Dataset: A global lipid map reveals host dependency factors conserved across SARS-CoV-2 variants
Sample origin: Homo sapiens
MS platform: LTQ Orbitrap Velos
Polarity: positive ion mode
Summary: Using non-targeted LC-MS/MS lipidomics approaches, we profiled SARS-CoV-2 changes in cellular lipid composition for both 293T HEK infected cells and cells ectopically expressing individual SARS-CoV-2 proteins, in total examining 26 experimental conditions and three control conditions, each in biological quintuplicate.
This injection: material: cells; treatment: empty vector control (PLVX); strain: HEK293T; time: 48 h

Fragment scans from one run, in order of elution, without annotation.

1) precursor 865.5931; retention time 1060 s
|m/z (Th)|rel. int.|
|:-:|:-:|
|463.3225|6|
|519.6204|7|
|548.4971|5|
|579.7523|5|
|582.2518|7|
|603.5215|5|
|604.4357|8|
|605.5971|7|
|679.6698|35|
|680.7584|100|
|682.4580|8|
|720.5897|7|
|730.9367|7|
|753.8609|5|
|778.5452|9|
|780.6838|40|
|789.9485|16|
|805.7691|7|
|821.9516|5|
|833.4897|5|
|848.1467|9|
|848.8281|7|

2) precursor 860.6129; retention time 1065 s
|m/z (Th)|rel. int.|
|:-:|:-:|
|110.0213|5|
|120.9663|18|
|207.9985|100|
|264.2686|3|
|283.0186|3|
|653.5506|18|
|675.5337|17|

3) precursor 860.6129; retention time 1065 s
|m/z (Th)|rel. int.|
|:-:|:-:|
|207.9247|41|
|258.1182|8|
|283.0758|5|
|518.5110|7|
|536.5922|8|
|603.5082|17|
|652.6783|5|
|653.5960|44|
|673.6194|4|
|674.5809|17|
|675.5601|100|
|693.6140|6|
|762.6816|14|
|771.5991|3|
|772.6106|14|
|773.5342|72|
|777.4669|3|
|778.5718|22|
|801.6165|13|

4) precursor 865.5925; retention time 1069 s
|m/z (Th)|rel. int.|
|:-:|:-:|
|490.4684|4|
|580.5262|4|
|581.1740|3|
|583.0561|5|
|679.5789|7|
|680.5285|100|
|763.8845|4|
|764.6264|3|
|778.6152|3|
|780.4805|12|
|791.5737|4|
|805.7278|7|
|833.6610|4|
|847.3759|3|

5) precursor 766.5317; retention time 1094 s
|m/z (Th)|rel. int.|
|:-:|:-:|
|133.0863|4|
|146.9820|58|
|184.0736|100|
|339.2904|4|
|340.2925|6|
|561.4882|22|
|583.4706|51|
|625.5100|14|
|707.4630|15|

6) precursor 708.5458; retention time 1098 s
|m/z (Th)|rel. int.|
|:-:|:-:|
|184.0737|100|
|185.0772|26|
|186.0779|11|

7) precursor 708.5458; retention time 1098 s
|m/z (Th)|rel. int.|
|:-:|:-:|
|184.0403|100|
|185.0122|30|
|186.0144|12|

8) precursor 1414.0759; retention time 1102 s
|m/z (Th)|rel. int.|
|:-:|:-:|
|705.7742|4|
|706.6298|56|
|707.6232|100|
|708.5871|48|
|720.6099|9|
|721.6497|16|
|722.6495|7|
|890.6705|8|
|891.7269|6|
|1355.1047|3|

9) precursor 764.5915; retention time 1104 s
|m/z (Th)|rel. int.|
|:-:|:-:|
|184.0237|26|
|524.4044|3|
|579.6603|8|
|623.5347|100|
|705.6995|4|
|706.5670|46|
|734.0724|4|
|746.6848|20|

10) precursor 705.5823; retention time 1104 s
|m/z (Th)|rel. int.|
|:-:|:-:|
|184.0737|100|
|185.0774|26|
|186.0781|13|

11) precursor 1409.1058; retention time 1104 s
|m/z (Th)|rel. int.|
|:-:|:-:|
|703.5879|60|
|704.5307|3|
|706.5593|78|
|717.6101|3|
|720.5961|8|
|888.1814|6|
|889.5934|100|

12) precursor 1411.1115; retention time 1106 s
|m/z (Th)|rel. int.|
|:-:|:-:|
|703.6129|50|
|704.6649|49|
|705.6851|41|
|706.6364|59|
|707.6011|78|
|708.5986|47|
|718.6407|3|
|720.6986|6|
|721.6073|12|
|887.2448|3|
|888.3326|4|
|889.6945|53|
|890.6824|100|
|891.6759|71|
|892.5856|3|
|1352.1622|4|

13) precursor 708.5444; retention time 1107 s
|m/z (Th)|rel. int.|
|:-:|:-:|
|184.0737|100|
|185.0773|25|
|186.0781|12|

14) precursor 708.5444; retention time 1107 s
|m/z (Th)|rel. int.|
|:-:|:-:|
|184.0708|100|
|185.0578|31|
|186.1115|12|

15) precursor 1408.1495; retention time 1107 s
|m/z (Th)|rel. int.|
|:-:|:-:|
|686.0316|4|
|703.6990|81|
|704.6831|100|
|705.6277|55|
|717.7737|4|
|718.7235|6|
|885.8555|6|
|886.8376|25|
|887.7788|71|
|888.8314|50|

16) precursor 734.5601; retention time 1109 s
|m/z (Th)|rel. int.|
|:-:|:-:|
|184.0322|100|
|185.0300|28|
|186.0300|14|

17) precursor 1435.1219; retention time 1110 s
|m/z (Th)|rel. int.|
|:-:|:-:|
|702.2513|3|
|703.6285|56|
|704.6250|49|
|705.3263|3|
|718.7113|4|
|732.5876|88|
|733.5919|76|
|746.6414|6|
|747.6088|10|
|915.1106|22|
|915.7748|88|
|916.6958|100|

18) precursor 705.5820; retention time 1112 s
|m/z (Th)|rel. int.|
|:-:|:-:|
|184.0736|100|
|185.0773|28|
|186.0779|12|

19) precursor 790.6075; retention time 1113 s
|m/z (Th)|rel. int.|
|:-:|:-:|
|184.1427|79|
|262.3136|11|
|506.5272|5|
|524.3868|10|
|591.7723|15|
|603.6731|4|
|605.5634|62|
|610.5789|18|
|612.7983|3|
|628.8379|4|
|649.5714|45|
|730.7746|3|
|731.6118|5|
|732.6323|100|

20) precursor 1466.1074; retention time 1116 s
|m/z (Th)|rel. int.|
|:-:|:-:|
|732.5817|62|
|733.6165|100|
|734.6031|51|
|746.6108|8|
|747.6091|13|
|748.6224|7|
|916.7053|6|
|917.7067|4|
|1407.1882|5|

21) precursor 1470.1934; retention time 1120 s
|m/z (Th)|rel. int.|
|:-:|:-:|
|732.5463|77|
|733.5647|69|
|737.9613|7|
|738.7006|49|
|739.6764|50|
|746.5210|6|
|747.7350|6|
|752.7802|3|
|753.7225|4|
|914.9714|17|
|915.7161|84|
|916.6691|100|

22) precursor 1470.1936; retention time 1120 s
|m/z (Th)|rel. int.|
|:-:|:-:|
|732.5553|80|
|738.5880|63|
|746.5952|9|
|914.3347|4|
|915.5897|100|

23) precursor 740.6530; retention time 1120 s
|m/z (Th)|rel. int.|
|:-:|:-:|
|184.0162|100|
|184.9891|29|
|186.0280|12|
|599.4370|8|
|722.6631|16|

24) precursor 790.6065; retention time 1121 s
|m/z (Th)|rel. int.|
|:-:|:-:|
|184.0446|52|
|524.4212|6|
|591.5647|5|
|604.6323|3|
|605.5857|13|
|649.5965|14|
|731.6829|11|
|732.6594|100|

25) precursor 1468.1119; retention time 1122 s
|m/z (Th)|rel. int.|
|:-:|:-:|
|732.5227|36|
|733.5815|87|
|734.5629|100|
|735.5424|64|
|736.5972|32|
|747.6217|11|
|748.5898|13|
|749.5292|11|
|916.6414|4|
|917.5747|4|
|918.4464|7|
|1409.1606|8|

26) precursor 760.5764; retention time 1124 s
|m/z (Th)|rel. int.|
|:-:|:-:|
|184.0736|100|
|185.0771|22|
|186.0780|8|
|577.5637|24|
|701.5562|31|

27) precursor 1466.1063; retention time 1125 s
|m/z (Th)|rel. int.|
|:-:|:-:|
|732.5837|62|
|733.6016|100|
|734.5663|57|
|746.5906|8|
|747.7108|15|
|748.6241|9|
|916.6498|6|
|917.7596|3|
|1407.2390|4|

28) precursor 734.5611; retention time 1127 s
|m/z (Th)|rel. int.|
|:-:|:-:|
|184.0421|100|
|185.0469|26|
|186.1362|10|

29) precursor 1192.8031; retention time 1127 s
|m/z (Th)|rel. int.|
|:-:|:-:|
|259.2834|16|
|745.4544|22|
|783.2891|12|
|785.5988|16|
|841.5419|43|
|843.5966|11|
|895.5830|12|
|897.7502|62|
|899.7221|17|
|951.6075|20|
|989.6670|93|
|1005.8752|30|
|1007.0365|56|
|1007.7099|85|
|1045.8230|77|
|1062.0571|23|
|1063.1116|98|
|1063.7773|80|
|1101.8374|66|
|1118.3755|51|
|1119.5049|100|
|1157.9292|15|

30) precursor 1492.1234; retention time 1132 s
|m/z (Th)|rel. int.|
|:-:|:-:|
|732.5922|59|
|733.6016|94|
|734.5890|45|
|746.6176|7|
|747.6190|15|
|748.6779|6|
|758.6238|67|
|759.5979|100|
|760.6096|66|
|772.7039|9|
|773.6460|17|
|774.6982|7|
|915.7711|3|
|916.6240|6|
|917.8236|5|
|941.5006|3|
|942.6659|6|
|1432.4473|4|
|1433.2626|9|
